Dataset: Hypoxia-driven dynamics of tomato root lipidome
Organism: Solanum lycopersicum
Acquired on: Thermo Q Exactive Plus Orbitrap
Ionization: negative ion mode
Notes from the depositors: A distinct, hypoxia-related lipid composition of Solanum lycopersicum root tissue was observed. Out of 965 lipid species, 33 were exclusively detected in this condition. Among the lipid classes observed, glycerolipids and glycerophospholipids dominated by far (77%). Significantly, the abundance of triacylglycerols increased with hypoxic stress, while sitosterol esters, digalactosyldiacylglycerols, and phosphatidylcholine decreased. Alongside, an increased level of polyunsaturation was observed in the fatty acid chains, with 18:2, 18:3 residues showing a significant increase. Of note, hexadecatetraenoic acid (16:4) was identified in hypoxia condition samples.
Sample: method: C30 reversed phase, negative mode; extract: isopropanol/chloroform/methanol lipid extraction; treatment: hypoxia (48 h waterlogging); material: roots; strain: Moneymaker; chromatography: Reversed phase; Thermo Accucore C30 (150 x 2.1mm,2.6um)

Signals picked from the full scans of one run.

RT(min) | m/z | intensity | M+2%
33.03 | 112.9456 | 2.8e5 | -
33.03 | 207.8362 | 2.0e5 | -
33.05 | 103.0386 | 2.5e5 | -
33.11 | 413.8965 | 1.3e5 | -
33.14 | 112.9807 | 2.9e5 | -
33.14 | 112.9460 | 2.5e5 | -
33.14 | 112.9975 | 8.6e4 | -
33.19 | 368.9617 | 9.0e4 | -
33.22 | 113.0237 | 2.4e5 | -
33.24 | 527.4667 | 8.1e4 | -
33.30 | 112.9446 | 2.4e5 | -
33.35 | 159.0289 | 5.6e4 | -
33.38 | 233.1028 | 5.1e4 | -
33.43 | 112.9803 | 3.1e5 | -
33.49 | 113.0227 | 3.5e5 | -
33.51 | 499.4355 | 6.9e4 | -
33.62 | 113.0223 | 2.3e5 | -
33.62 | 158.8920 | 1.0e5 | -
33.65 | 658.3361 | 5.7e4 | -
33.68 | 112.9976 | 9.3e4 | -
33.81 | 159.1017 | 7.2e4 | -
33.87 | 112.9803 | 3.0e5 | -
33.87 | 112.9805 | 3.0e5 | -
33.87 | 158.8921 | 9.7e4 | -
33.87 | 247.1187 | 5.6e4 | -
33.92 | 112.9714 | 7.3e4 | -
33.95 | 112.9454 | 2.8e5 | -
34.00 | 158.8920 | 8.2e4 | -
34.03 | 113.0226 | 3.4e5 | -
34.08 | 112.9463 | 2.2e5 | -
34.11 | 114.9885 | 2.3e5 | -
34.22 | 113.0229 | 3.5e5 | -
34.27 | 112.9809 | 3.2e5 | -
34.30 | 112.9977 | 9.7e4 | -
34.38 | 187.1333 | 5.1e4 | -
34.41 | 112.9805 | 3.1e5 | -
34.43 | 438.2094 | 2.9e5 | -
34.43 | 158.8921 | 9.6e4 | -
34.49 | 112.9801 | 3.5e5 | -
34.49 | 225.8970 | 6.9e4 | -
34.51 | 112.9907 | 8.0e4 | -
34.57 | 158.8921 | 9.3e4 | -
34.65 | 112.9976 | 9.2e4 | -
34.70 | 138.0185 | 4.5e5 | -
34.76 | 112.9460 | 2.9e5 | -
34.76 | 113.0239 | 2.7e5 | -
34.78 | 112.9974 | 7.6e4 | -
34.92 | 112.9459 | 2.8e5 | -
34.92 | 239.1287 | 9.5e4 | -
34.92 | 583.5296 | 5.4e4 | -
34.95 | 112.9804 | 3.0e5 | -
35.06 | 112.9976 | 8.9e4 | -
35.08 | 113.0239 | 2.5e5 | -
35.08 | 112.9723 | 6.7e4 | -
35.11 | 103.0386 | 2.4e5 | -
35.14 | 158.8921 | 9.7e4 | -
35.16 | 207.1385 | 3.4e5 | -
35.16 | 112.9809 | 2.9e5 | -
35.16 | 166.0500 | 6.1e4 | -
35.19 | 112.9805 | 3.1e5 | -
35.22 | 113.0240 | 2.2e5 | -
35.33 | 112.9809 | 3.3e5 | -
35.33 | 597.1889 | 2.8e5 | -
35.38 | 113.0594 | 5.0e4 | -
35.52 | 112.9977 | 9.5e4 | -
35.52 | 112.9723 | 7.5e4 | -
35.54 | 158.8921 | 9.3e4 | -
35.54 | 167.0704 | 5.5e4 | -
35.57 | 113.0229 | 3.8e5 | -
35.60 | 475.1796 | 5.7e4 | -
35.62 | 112.9800 | 3.0e5 | -
35.62 | 112.9448 | 3.0e5 | -
35.68 | 483.2116 | 1.5e5 | -
35.79 | 484.2148 | 5.7e4 | -
35.84 | 102.9553 | 8.5e4 | -
35.87 | 121.0282 | 3.2e5 | -
35.92 | 113.0229 | 3.5e5 | -
36.00 | 158.8920 | 9.8e4 | -
36.06 | 113.0234 | 3.4e5 | -
36.14 | 112.9976 | 1.0e5 | -
36.14 | 163.0391 | 5.5e4 | -
36.22 | 215.8681 | 6.1e4 | -
36.25 | 113.0227 | 3.9e5 | -
36.25 | 112.9440 | 1.7e5 | -
36.30 | 158.8921 | 1.1e5 | -
36.30 | 497.2523 | 7.1e4 | -
36.30 | 112.9721 | 7.0e4 | -
36.35 | 112.9455 | 2.9e5 | -
36.41 | 113.0231 | 3.5e5 | -
36.41 | 112.9975 | 7.0e4 | -
36.43 | 163.0027 | 6.4e4 | -
36.46 | 112.9809 | 3.9e5 | -
36.46 | 113.0240 | 2.8e5 | -
36.46 | 112.9463 | 2.5e5 | -
36.46 | 453.2261 | 6.8e4 | -
36.60 | 112.9804 | 3.4e5 | -
36.68 | 113.0227 | 4.0e5 | -
36.73 | 112.9809 | 3.3e5 | -
36.73 | 158.8920 | 9.7e4 | -
36.73 | 208.1419 | 6.3e4 | -
36.76 | 112.9800 | 3.3e5 | -
36.76 | 353.2124 | 2.9e5 | -
36.79 | 197.0813 | 5.5e4 | -
36.81 | 179.0553 | 5.5e4 | -
36.84 | 112.9973 | 7.2e4 | -
36.89 | 147.0652 | 5.2e4 | -
36.92 | 439.2123 | 5.3e4 | -
36.95 | 112.9801 | 3.3e5 | -
36.95 | 128.0341 | 8.6e4 | -
36.98 | 112.9807 | 3.2e5 | -
36.98 | 158.8921 | 1.1e5 | -
36.98 | 112.9977 | 8.2e4 | -
37.08 | 112.9911 | 6.1e4 | -
37.11 | 158.8920 | 9.2e4 | -
37.11 | 112.9974 | 6.3e4 | -
37.17 | 113.0231 | 3.5e5 | -
37.17 | 354.2158 | 7.6e4 | -
37.27 | 112.9808 | 3.8e5 | -
37.27 | 211.8458 | 5.3e4 | -
37.33 | 138.0185 | 4.3e5 | -
37.35 | 112.9801 | 3.1e5 | -
37.35 | 113.0239 | 2.0e5 | -
37.41 | 158.8920 | 1.0e5 | -
37.41 | 112.9912 | 6.9e4 | -
37.57 | 598.1914 | 1.2e5 | -
37.60 | 112.9889 | 4.1e5 | -
37.60 | 112.9874 | 3.2e5 | -
37.60 | 473.1826 | 1.6e5 | -
37.60 | 112.9903 | 1.6e5 | -
37.63 | 112.9444 | 2.4e5 | -
37.63 | 112.9974 | 9.0e4 | -
37.63 | 500.2017 | 8.8e4 | -
37.63 | 248.9738 | 5.2e4 | -
37.68 | 113.0230 | 3.7e5 | -
37.68 | 496.1891 | 9.0e4 | -
37.71 | 158.8921 | 1.1e5 | -
37.71 | 125.0231 | 7.9e4 | -
37.76 | 165.0184 | 1.3e5 | -
37.76 | 100.9447 | 6.4e4 | -
37.76 | 139.0389 | 5.7e4 | -
37.76 | 191.0344 | 5.5e4 | -
37.79 | 384.9355 | 5.1e5 | -
37.79 | 211.0972 | 6.6e4 | -
37.84 | 113.0236 | 3.5e5 | -
37.84 | 112.9976 | 9.6e4 | -
37.98 | 103.0387 | 2.5e5 | -
38.03 | 112.9728 | 6.8e4 | -
38.03 | 169.0497 | 6.7e4 | -
38.06 | 113.0225 | 2.9e5 | -
38.06 | 112.9715 | 5.9e4 | -
38.08 | 112.9460 | 2.6e5 | -
38.08 | 158.8921 | 1.0e5 | -
38.11 | 112.9803 | 3.2e5 | -
38.14 | 553.2052 | 1.3e5 | -
38.22 | 112.9453 | 3.2e5 | -
38.25 | 112.9977 | 1.1e5 | -
38.30 | 113.0231 | 4.0e5 | -
38.33 | 112.9810 | 3.6e5 | -
38.35 | 249.9780 | 3.6e5 | -
38.35 | 187.9411 | 1.4e5 | -
38.35 | 225.0612 | 9.3e4 | -
38.38 | 230.9314 | 5.4e5 | -
38.38 | 204.9398 | 4.1e5 | -
38.38 | 232.9298 | 3.7e5 | -
38.38 | 117.9351 | 3.6e5 | -
38.38 | 201.9402 | 2.9e5 | -
38.38 | 202.9391 | 2.8e5 | -
38.38 | 235.9309 | 2.7e5 | -
38.38 | 198.9411 | 2.1e5 | -
38.38 | 203.9404 | 1.6e5 | -
38.38 | 200.9395 | 1.6e5 | -
38.38 | 206.9419 | 1.4e5 | -
38.38 | 583.1367 | 1.1e5 | -
38.38 | 303.9139 | 7.8e4 | -
38.38 | 176.8868 | 6.0e4 | -
38.38 | 306.9193 | 5.9e4 | -
38.41 | 264.9346 | 3.6e5 | -
38.41 | 452.9229 | 2.5e5 | -
38.41 | 332.9221 | 2.3e5 | -
38.41 | 400.9094 | 1.8e5 | -
38.41 | 196.9464 | 1.5e5 | -
38.41 | 127.0364 | 1.4e5 | -
38.41 | 520.9102 | 1.2e5 | -
38.41 | 157.0108 | 1.1e5 | -
38.41 | 178.8876 | 6.3e4 | -
38.44 | 260.9163 | 3.1e5 | -
38.44 | 195.9915 | 2.7e5 | -
38.44 | 157.9000 | 2.5e5 | -
38.44 | 328.9040 | 1.4e5 | -
38.44 | 329.9016 | 1.3e5 | -
38.44 | 262.9118 | 1.1e5 | -
38.44 | 397.8892 | 1.0e5 | -
38.44 | 130.9564 | 7.5e4 | -
38.44 | 164.9466 | 6.5e4 | -
38.46 | 261.9142 | 3.1e5 | -
38.46 | 176.9124 | 2.2e5 | -
38.46 | 280.8984 | 1.9e5 | -
38.46 | 328.8103 | 1.5e5 | -
38.46 | 116.8857 | 1.5e5 | -
38.46 | 159.9819 | 7.7e4 | -
38.46 | 226.9626 | 7.6e4 | -
38.46 | 155.8860 | 6.6e4 | -
38.49 | 184.8890 | 5.5e5 | -
38.49 | 187.8881 | 5.2e5 | -
38.49 | 188.8870 | 5.1e5 | -
38.49 | 228.9055 | 4.4e5 | -
38.49 | 156.8938 | 4.0e5 | -
38.49 | 159.8929 | 3.7e5 | -
38.49 | 160.8917 | 3.7e5 | -
38.49 | 312.8365 | 3.2e5 | -
38.49 | 192.8898 | 3.2e5 | -
38.49 | 189.8883 | 3.1e5 | -
38.49 | 118.9351 | 2.7e5 | -
38.49 | 101.9227 | 2.5e5 | -
38.49 | 161.8931 | 2.3e5 | -
38.49 | 158.8922 | 2.3e5 | -
38.49 | 115.9148 | 2.2e5 | -
38.49 | 164.8945 | 2.1e5 | -
38.49 | 116.9678 | 1.6e5 | -
38.49 | 160.9901 | 1.4e5 | -
38.49 | 146.8974 | 1.1e5 | -
38.49 | 159.8839 | 8.8e4 | -
38.49 | 150.8885 | 8.5e4 | -
38.49 | 143.8978 | 8.4e4 | -
38.49 | 158.8851 | 4.8e4 | -
38.52 | 333.8561 | 5.3e5 | -
38.52 | 334.8548 | 5.0e5 | -
38.52 | 330.8571 | 4.4e5 | -
38.52 | 335.8562 | 3.4e5 | -
38.52 | 242.9057 | 3.4e5 | -
38.52 | 134.9206 | 3.3e5 | -
38.52 | 338.8577 | 3.2e5 | -
38.52 | 332.8551 | 2.7e5 | -
38.52 | 115.8784 | 2.1e5 | -
38.52 | 116.9238 | 1.9e5 | -
38.52 | 246.8236 | 1.5e5 | -
38.52 | 222.0305 | 9.6e4 | -
38.52 | 161.8846 | 9.5e4 | -
38.52 | 240.8250 | 8.8e4 | -
38.52 | 144.8967 | 8.5e4 | -
38.52 | 119.0336 | 7.6e4 | -
38.52 | 248.8257 | 7.6e4 | -
38.52 | 272.9014 | 6.7e4 | -
38.52 | 295.0065 | 6.3e4 | -
38.52 | 115.9134 | 5.8e4 | -
38.52 | 174.9332 | 5.6e4 | -
38.52 | 145.8981 | 5.5e4 | -
38.54 | 236.0827 | 3.9e5 | -
38.54 | 186.8873 | 3.2e5 | -
38.54 | 235.0848 | 2.9e5 | 41
38.54 | 115.9151 | 2.5e5 | -
38.54 | 193.0377 | 2.3e5 | -
38.54 | 115.9228 | 1.7e5 | -
38.54 | 144.9162 | 1.4e5 | -
38.54 | 116.9229 | 1.4e5 | -
38.54 | 161.9176 | 1.4e5 | -
38.54 | 193.0275 | 9.3e4 | -
38.54 | 158.9089 | 7.7e4 | -
38.54 | 202.9284 | 7.0e4 | -
38.54 | 140.8988 | 6.9e4 | -
38.54 | 132.8719 | 6.9e4 | -
38.54 | 191.8830 | 6.8e4 | -
38.54 | 196.8783 | 6.6e4 | -
38.54 | 116.9332 | 6.4e4 | -
38.54 | 100.9286 | 5.6e4 | -
38.54 | 100.8990 | 5.3e4 | -
38.57 | 148.9177 | 5.2e5 | -
38.57 | 148.9380 | 2.9e5 | -
38.57 | 106.9171 | 2.2e5 | -
38.57 | 116.9306 | 1.1e5 | -
38.57 | 158.9676 | 9.9e4 | -
38.57 | 158.9230 | 9.4e4 | -
38.57 | 159.0389 | 8.1e4 | -
38.57 | 489.7884 | 6.3e4 | -
38.57 | 363.8763 | 6.1e4 | -
38.60 | 186.1128 | 4.9e5 | -
38.60 | 159.0653 | 4.7e5 | -
38.60 | 117.0180 | 4.4e5 | -
38.60 | 116.0340 | 2.5e5 | -
38.60 | 202.8568 | 1.9e5 | -
38.60 | 112.9978 | 1.7e5 | -
38.60 | 193.9307 | 1.5e5 | -
38.60 | 188.1002 | 1.5e5 | -
38.60 | 144.9798 | 1.3e5 | -
38.60 | 150.9335 | 1.3e5 | -
38.60 | 172.0970 | 1.2e5 | -
38.60 | 243.9059 | 1.1e5 | -
38.60 | 158.0812 | 1.1e5 | -
38.60 | 195.0328 | 1.1e5 | -
38.60 | 144.9272 | 1.0e5 | -
38.60 | 112.0027 | 9.0e4 | -
38.60 | 229.8537 | 8.2e4 | -
38.60 | 306.9065 | 8.0e4 | -
38.60 | 245.8240 | 7.8e4 | -
38.60 | 144.9587 | 7.7e4 | -
38.60 | 199.8826 | 6.3e4 | -
38.60 | 102.9479 | 5.7e4 | -
38.60 | 175.0603 | 5.1e4 | -
38.60 | 210.8482 | 5.1e4 | -
38.60 | 202.8625 | 4.9e4 | -
38.62 | 256.9064 | 4.7e5 | -
38.62 | 102.9306 | 3.0e5 | -
38.62 | 257.8567 | 1.1e5 | -
38.62 | 104.9276 | 9.9e4 | -
38.62 | 260.8437 | 8.5e4 | -
38.62 | 344.8517 | 8.1e4 | -
38.62 | 229.9370 | 7.9e4 | -
38.62 | 132.9153 | 7.3e4 | -
38.62 | 390.8706 | 7.1e4 | -
38.62 | 132.8735 | 6.9e4 | -
38.62 | 198.8846 | 6.4e4 | -
38.62 | 308.9028 | 5.3e4 | -
38.62 | 193.9167 | 5.2e4 | -
38.65 | 362.8757 | 1.7e5 | -
38.65 | 358.8263 | 1.3e5 | -
38.65 | 195.9306 | 1.2e5 | -
38.65 | 275.8957 | 1.2e5 | -
38.65 | 115.9405 | 1.0e5 | -
38.65 | 194.8827 | 7.2e4 | -
38.65 | 260.9051 | 6.3e4 | -
38.65 | 116.9213 | 6.0e4 | -
38.65 | 115.9262 | 5.6e4 | -
38.65 | 158.9691 | 5.6e4 | -
38.65 | 196.8847 | 5.3e4 | -
38.67 | 115.9595 | 2.0e5 | -
38.67 | 144.9283 | 1.3e5 | -
38.67 | 144.9782 | 1.2e5 | -
38.67 | 307.9044 | 1.0e5 | -
38.67 | 201.8488 | 6.8e4 | -
38.67 | 100.9648 | 5.5e4 | -
38.67 | 242.8542 | 5.5e4 | -
38.70 | 228.8535 | 2.9e5 | -
38.70 | 260.8990 | 2.7e5 | -
38.70 | 351.9073 | 9.1e4 | -
38.70 | 299.7764 | 6.3e4 | -
38.73 | 415.8814 | 6.3e4 | -
38.75 | 115.9153 | 2.1e5 | -
38.75 | 144.8651 | 1.3e5 | -
38.75 | 300.7844 | 7.9e4 | -
38.75 | 144.9306 | 5.7e4 | -
38.78 | 115.9608 | 1.7e5 | -
38.78 | 116.9690 | 1.0e5 | -
38.78 | 218.8523 | 7.2e4 | -
38.86 | 115.8799 | 1.5e5 | -
38.86 | 307.8810 | 7.8e4 | -
38.89 | 144.9167 | 1.3e5 | -
38.91 | 100.9246 | 5.2e5 | -
38.94 | 127.0389 | 1.0e5 | -
38.99 | 146.9380 | 1.4e5 | -
38.99 | 261.1345 | 5.1e4 | -
39.05 | 134.9206 | 2.5e5 | -
39.10 | 315.7714 | 4.8e4 | -
39.13 | 322.8870 | 6.2e4 | -
39.15 | 144.8671 | 9.4e4 | -
39.26 | 115.9157 | 2.1e5 | -
39.26 | 144.9168 | 1.4e5 | -
39.26 | 112.9802 | 6.3e4 | -
39.26 | 132.9152 | 5.2e4 | -
39.31 | 130.9278 | 4.3e5 | -
39.31 | 159.0394 | 5.1e4 | -
39.36 | 115.9587 | 1.2e5 | -
39.39 | 144.9282 | 1.2e5 | -
39.39 | 144.8648 | 9.7e4 | -
39.39 | 175.9587 | 8.1e4 | -
39.47 | 134.9206 | 2.3e5 | -
39.47 | 176.9125 | 9.0e4 | -
39.52 | 130.9277 | 3.6e5 | -
39.63 | 144.9169 | 1.3e5 | -
39.63 | 112.9978 | 8.6e4 | -
39.68 | 115.9158 | 1.8e5 | -
39.68 | 115.9599 | 1.6e5 | -
39.68 | 115.9405 | 5.9e4 | -
39.71 | 144.9788 | 1.0e5 | -
39.71 | 189.9308 | 8.0e4 | -
39.76 | 134.9206 | 2.3e5 | -
39.78 | 100.9246 | 4.1e5 | -
39.81 | 144.9170 | 1.0e5 | -
39.84 | 115.9150 | 1.8e5 | -
39.89 | 130.9278 | 4.1e5 | -
39.91 | 127.0389 | 9.0e4 | -
39.94 | 144.9175 | 1.2e5 | -
39.97 | 130.9278 | 3.7e5 | -
39.97 | 150.9334 | 6.8e4 | -
40.02 | 193.9306 | 1.1e5 | -
40.05 | 115.9153 | 1.7e5 | -
40.07 | 116.8864 | 8.3e4 | -
40.07 | 116.9689 | 6.8e4 | -
40.16 | 100.9246 | 4.0e5 | -
40.16 | 115.9154 | 1.8e5 | -
40.16 | 112.9801 | 5.7e4 | -
40.19 | 144.9164 | 1.2e5 | -
40.21 | 130.9278 | 3.7e5 | -
40.21 | 144.9801 | 8.3e4 | -
40.24 | 115.9609 | 1.2e5 | -
40.32 | 144.9283 | 1.1e5 | -
40.32 | 112.9978 | 1.1e5 | -
40.34 | 100.9246 | 4.1e5 | -
40.34 | 127.0389 | 8.9e4 | -
40.40 | 115.9596 | 1.5e5 | -
40.40 | 144.9786 | 9.6e4 | -
40.45 | 115.8781 | 1.4e5 | -
40.47 | 176.9125 | 1.8e5 | -
40.54 | 112.9978 | 9.6e4 | -
40.54 | 294.1795 | 5.8e4 | -
40.54 | 146.0237 | 5.0e4 | -
40.57 | 115.9155 | 1.7e5 | -
40.57 | 112.9805 | 5.8e4 | -
40.59 | 130.9278 | 3.9e5 | -
40.59 | 112.9454 | 5.7e4 | -
40.67 | 100.9246 | 3.7e5 | -
40.73 | 115.9156 | 1.5e5 | -
40.82 | 193.9307 | 1.1e5 | -
40.89 | 115.9605 | 1.4e5 | -
